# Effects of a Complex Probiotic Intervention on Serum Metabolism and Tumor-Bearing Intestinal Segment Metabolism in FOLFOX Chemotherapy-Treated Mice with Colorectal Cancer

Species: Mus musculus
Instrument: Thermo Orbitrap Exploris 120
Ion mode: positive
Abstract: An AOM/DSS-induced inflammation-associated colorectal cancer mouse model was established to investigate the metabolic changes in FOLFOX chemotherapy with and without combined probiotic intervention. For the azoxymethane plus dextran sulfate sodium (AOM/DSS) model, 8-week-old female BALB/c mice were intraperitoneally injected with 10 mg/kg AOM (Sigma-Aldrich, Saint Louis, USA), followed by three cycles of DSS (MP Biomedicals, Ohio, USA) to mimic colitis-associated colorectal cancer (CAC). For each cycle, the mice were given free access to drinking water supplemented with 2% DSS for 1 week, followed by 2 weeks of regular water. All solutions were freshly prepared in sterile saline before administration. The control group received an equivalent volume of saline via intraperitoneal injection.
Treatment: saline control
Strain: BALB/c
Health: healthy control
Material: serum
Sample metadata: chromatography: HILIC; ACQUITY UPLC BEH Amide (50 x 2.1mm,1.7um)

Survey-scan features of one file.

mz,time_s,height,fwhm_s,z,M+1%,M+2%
215.064,127,6.4e4,5,-,-,-
193.108,127,6.2e4,16,-,-,-
279.134,128,2.1e6,3,1,15,-
562.350,128,1.6e6,4,1,27,7
524.278,128,4.2e5,3,-,-,-
536.371,128,3.7e5,3,-,-,-
549.320,128,3.5e5,3,-,-,-
101.071,128,2.3e5,33,-,-,-
554.382,128,2.2e5,3,-,-,-
354.337,128,6.0e4,30,-,-,-
183.076,128,5.9e4,16,-,-,-
512.371,128,1.3e6,3,1,27,-
180.066,128,7.5e5,4,-,-,-
258.108,128,3.6e5,4,-,-,-
273.181,128,2.9e5,3,-,-,-
126.066,128,2.7e5,5,-,-,-
510.320,128,2.3e5,4,-,-,-
135.092,128,2.1e5,13,-,-,-
170.079,128,1.8e5,19,-,-,-
206.118,128,1.5e5,5,-,-,-
140.082,128,1.0e5,30,-,-,-
168.065,128,1.0e5,18,-,-,-
276.090,128,9.4e4,5,-,-,-
290.269,128,8.6e4,31,-,-,-
119.036,128,6.8e4,12,-,-,-
578.322,129,6.8e5,3,-,-,-
550.315,129,2.7e5,3,-,-,-
186.112,129,2.3e5,6,-,-,-
382.259,129,1.8e5,3,-,-,-
738.449,129,1.3e5,12,2,84,-
638.500,129,6.4e4,8,-,-,-
170.097,129,6.2e4,40,-,-,-
536.335,130,1.6e6,6,1,31,-
500.277,130,8.6e5,3,1,28,-
150.064,130,5.0e5,28,-,-,-
413.349,130,4.6e5,3,-,-,-
158.129,130,2.3e5,34,-,-,-
273.048,130,2.3e5,4,-,-,-
274.201,130,1.6e5,6,-,-,-
257.074,130,1.5e5,4,-,-,-
216.113,130,1.3e5,4,-,-,-
199.087,130,8.9e4,4,-,-,-
299.118,130,8.8e4,4,-,-,-
113.046,130,7.7e4,29,-,-,-
233.092,130,7.6e4,10,-,-,-
202.180,130,7.1e4,30,-,-,-
496.302,130,6.8e4,4,-,-,-
160.133,130,3.2e6,4,1,9,-
526.351,130,4.5e5,3,-,-,-
508.340,130,3.3e5,3,-,-,-
166.038,130,1.7e5,28,-,-,-
600.330,130,1.5e5,5,1,37,-
101.107,130,8.5e4,14,-,-,-
360.275,131,8.6e5,3,-,-,-
333.171,131,6.9e5,3,1,21,-
358.259,131,6.8e5,3,-,-,-
316.145,131,5.1e5,4,1,22,-
609.364,131,3.5e5,2,-,-,-
189.114,131,2.4e5,7,-,-,-
760.462,131,1.1e5,11,2,79,-
203.022,131,8.9e4,4,-,-,-
534.318,132,8.4e5,4,-,-,-
99.092,132,3.3e5,12,-,-,-
550.291,132,3.0e5,3,-,-,-
259.115,132,1.2e5,4,-,-,-
224.074,132,1.2e5,4,-,-,-
426.322,132,1.1e5,3,-,-,-
372.275,132,7.2e4,3,-,-,-
498.319,133,1.3e6,3,1,27,-
539.355,133,1.7e5,3,-,-,-
344.228,133,9.4e4,18,-,-,-
782.475,133,9.2e4,8,2,74,-
588.293,133,7.4e4,11,-,-,-
237.133,133,6.1e4,4,-,-,-
835.605,133,5.8e4,5,-,-,-
832.585,133,5.7e4,4,-,-,-
576.330,133,5.6e5,4,1,28,-
376.142,133,2.7e5,4,1,18,-
237.149,133,1.1e5,3,-,-,-
139.048,133,9.8e4,21,-,-,-
509.203,133,9.2e4,4,-,-,-
321.181,133,7.2e4,3,-,-,-
126.074,133,7.0e4,30,-,-,-
804.488,133,6.8e4,9,2,66,-
113.107,133,5.9e4,14,-,-,-
74.096,134,2.9e6,13,-,-,-
146.027,134,1.4e6,5,1,5,5
185.071,134,4.9e5,5,1,13,-
202.098,134,4.0e5,5,1,13,-
112.050,134,3.7e5,3,-,-,-
112.059,134,2.2e5,12,-,-,-
180.102,134,1.5e5,11,-,-,-
204.077,134,1.2e5,30,-,-,-
340.137,134,1.2e5,4,-,-,-
121.032,134,7.5e4,14,-,-,-
205.097,135,4.6e5,3,-,-,-
578.346,135,2.3e5,4,-,-,-
255.080,135,1.7e5,3,-,-,-
88.112,135,7.7e4,18,-,-,-
527.661,135,7.3e4,5,3,80,-
